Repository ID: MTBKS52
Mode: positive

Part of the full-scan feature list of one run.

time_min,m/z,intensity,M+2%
16.71,683.632,1.7e1,-
16.71,464.421,1.4e1,-
16.72,605.576,5.8e1,-
16.72,556.574,3.5e1,-
16.72,570.477,3.4e1,-
16.72,486.499,2.3e1,-
16.72,495.468,2.0e1,-
16.72,748.755,1.9e1,-
16.72,516.448,1.9e1,-
16.72,738.696,1.4e1,-
16.73,672.639,4.7e1,-
16.73,549.514,4.2e1,-
16.73,494.468,3.7e1,-
16.73,665.657,3.6e1,-
16.73,327.247,2.4e1,-
16.73,326.869,2.1e1,-
16.73,708.741,2.0e1,-
16.73,906.801,1.4e1,-
16.73,522.500,6.4e1,-
16.73,600.547,5.6e1,-
16.73,565.553,5.5e1,-
16.73,553.544,5.1e1,-
16.73,673.633,3.8e1,-
16.73,734.774,3.1e1,-
16.73,638.542,1.9e1,-
16.73,385.284,1.8e1,-
16.73,383.284,1.5e1,-
16.74,662.653,7.2e1,-
16.74,534.495,6.1e1,-
16.74,577.543,5.7e1,-
16.74,686.668,4.2e1,-
16.74,541.553,3.2e1,-
16.74,734.760,2.6e1,-
16.74,355.280,2.5e1,-
16.74,556.482,2.4e1,-
16.75,674.663,6.2e1,-
16.75,555.559,4.7e1,-
16.75,670.624,4.5e1,-
16.76,617.575,5.5e1,-
16.76,631.591,4.9e1,-
16.76,672.649,4.5e1,-
16.76,561.518,3.9e1,-
16.76,677.668,3.7e1,-
16.76,326.877,3.0e1,-
16.76,557.469,2.6e1,-
16.76,103.957,2.5e1,-
16.76,441.329,1.7e1,-
16.77,616.578,7.2e1,-
16.77,607.586,6.8e1,-
16.77,549.508,4.7e1,-
16.77,587.510,4.4e1,-
16.77,399.311,4.2e1,-
16.77,573.514,4.1e1,-
16.77,469.928,3.8e1,-
16.77,584.614,3.7e1,-
16.77,643.595,3.2e1,-
16.77,470.466,3.0e1,-
16.77,696.651,3.0e1,-
16.78,567.560,6.1e1,-
16.78,688.672,5.7e1,-
16.78,583.593,4.2e1,-
16.78,506.464,3.6e1,-
16.78,585.521,3.0e1,-
16.78,679.682,2.6e1,-
16.78,517.452,1.7e1,-
16.78,571.596,1.7e1,-
16.78,741.894,1.2e1,-
16.79,642.583,5.7e1,-
16.79,635.631,5.4e1,-
16.79,692.706,5.2e1,-
16.79,556.563,4.6e1,-
16.79,714.678,3.0e1,-
16.79,691.689,2.7e1,-
16.79,571.477,2.3e1,-
16.79,663.464,1.8e1,-
16.79,462.845,1.7e1,-
16.79,496.484,5.9e1,-
16.79,589.540,5.0e1,-
16.79,686.653,4.3e1,-
16.79,706.700,3.8e1,-
16.79,694.733,3.4e1,-
16.80,676.666,6.2e1,-
16.80,664.671,6.2e1,-
16.80,573.495,4.3e1,-
16.80,661.645,4.2e1,-
16.80,700.660,3.2e1,-
16.80,478.437,2.5e1,-
16.80,421.333,2.2e1,-
16.80,464.428,1.3e1,-
16.80,729.701,1.3e1,-
16.81,265.966,7.3e1,-
16.81,406.326,6.5e1,-
16.81,574.521,6.1e1,-
16.81,575.520,4.2e1,-
16.81,601.539,4.1e1,-
16.81,407.334,2.4e1,-
16.81,102.081,2.0e1,-
16.82,638.642,6.8e1,-
16.82,672.631,5.2e1,-
16.82,506.473,3.9e1,-
16.82,543.448,3.0e1,-
16.82,547.511,2.3e1,-
16.82,713.671,1.4e1,-
16.83,644.617,6.9e1,-
16.83,609.605,6.7e1,-
16.83,621.601,5.8e1,-
16.83,614.556,5.6e1,-
16.83,508.486,4.9e1,-
16.83,482.462,4.1e1,-
16.83,668.602,2.8e1,-
16.83,509.481,2.5e1,-
16.83,436.372,1.5e1,-
16.83,197.970,1.4e1,-
16.84,537.526,4.4e1,-
16.84,503.422,1.5e1,-
16.84,560.516,6.4e1,-
16.84,543.118,6.2e1,-
16.84,676.660,5.1e1,-
16.84,637.630,5.0e1,-
16.84,615.559,3.9e1,-
16.84,558.504,3.6e1,-
16.84,527.532,2.8e1,-
16.85,577.535,5.8e1,-
16.85,510.499,5.8e1,-
16.85,551.535,5.5e1,-
16.85,550.181,5.0e1,-
16.85,663.660,4.7e1,-
16.85,521.485,3.1e1,-
16.85,685.433,3.0e1,-
16.85,682.628,2.7e1,-
16.85,719.719,2.6e1,-
16.85,515.403,2.2e1,-
16.85,468.450,2.1e1,-
16.86,649.642,4.8e1,-
16.86,626.548,3.4e1,-
16.86,494.463,3.4e1,-
16.87,652.666,6.5e1,-
16.87,522.505,5.8e1,-
16.87,600.548,5.2e1,-
16.87,532.477,4.9e1,-
16.87,635.630,4.9e1,-
16.87,700.659,4.3e1,-
16.87,452.421,3.0e1,-
16.87,634.867,2.8e1,-
16.87,480.455,2.3e1,-
16.87,741.863,1.4e1,-
16.88,644.607,6.5e1,-
16.88,546.497,5.1e1,-
16.88,611.636,4.0e1,-
16.88,498.501,3.6e1,-
16.88,640.572,3.0e1,-
16.88,698.659,2.9e1,-
16.88,712.660,2.8e1,-
16.88,505.451,1.8e1,-
16.89,672.646,5.3e1,-
16.89,661.628,4.7e1,-
16.89,692.691,4.7e1,-
16.89,734.778,3.7e1,-
16.89,689.670,3.0e1,-
16.89,511.504,2.8e1,-
16.89,147.933,1.9e1,-
16.89,102.128,1.3e1,-
16.89,456.446,1.3e1,-
16.90,573.512,3.6e1,-
16.90,659.611,3.4e1,-
16.90,102.087,3.3e1,-
16.90,742.707,2.1e1,-
16.90,786.776,1.6e1,-
16.90,646.613,7.2e1,-
16.90,575.531,5.3e1,-
16.90,704.697,4.2e1,-
16.90,625.631,3.9e1,-
16.90,492.447,3.1e1,-
16.90,626.662,2.3e1,-
16.90,103.956,2.2e1,-
16.90,685.645,2.0e1,-
16.90,530.838,1.9e1,-
16.90,619.430,1.7e1,-
16.91,547.490,4.4e1,-
16.91,663.652,4.3e1,-
16.91,391.292,3.4e1,-
16.91,613.539,2.8e1,-
16.91,217.105,1.8e1,-
16.91,359.231,1.6e1,-
16.92,581.583,6.4e1,-
16.92,512.512,5.7e1,-
16.92,633.613,5.7e1,-
16.92,656.604,4.6e1,-
16.92,598.608,4.3e1,-
16.92,535.505,4.2e1,-
16.92,679.696,3.4e1,-
16.92,542.554,3.3e1,-
16.92,720.720,2.7e1,-
16.92,758.751,1.6e1,-
16.93,617.583,4.8e1,-
16.93,355.273,2.6e1,-
16.93,726.689,2.4e1,-
16.93,197.976,1.6e1,-
16.94,591.555,6.1e1,-
16.94,619.590,5.9e1,-
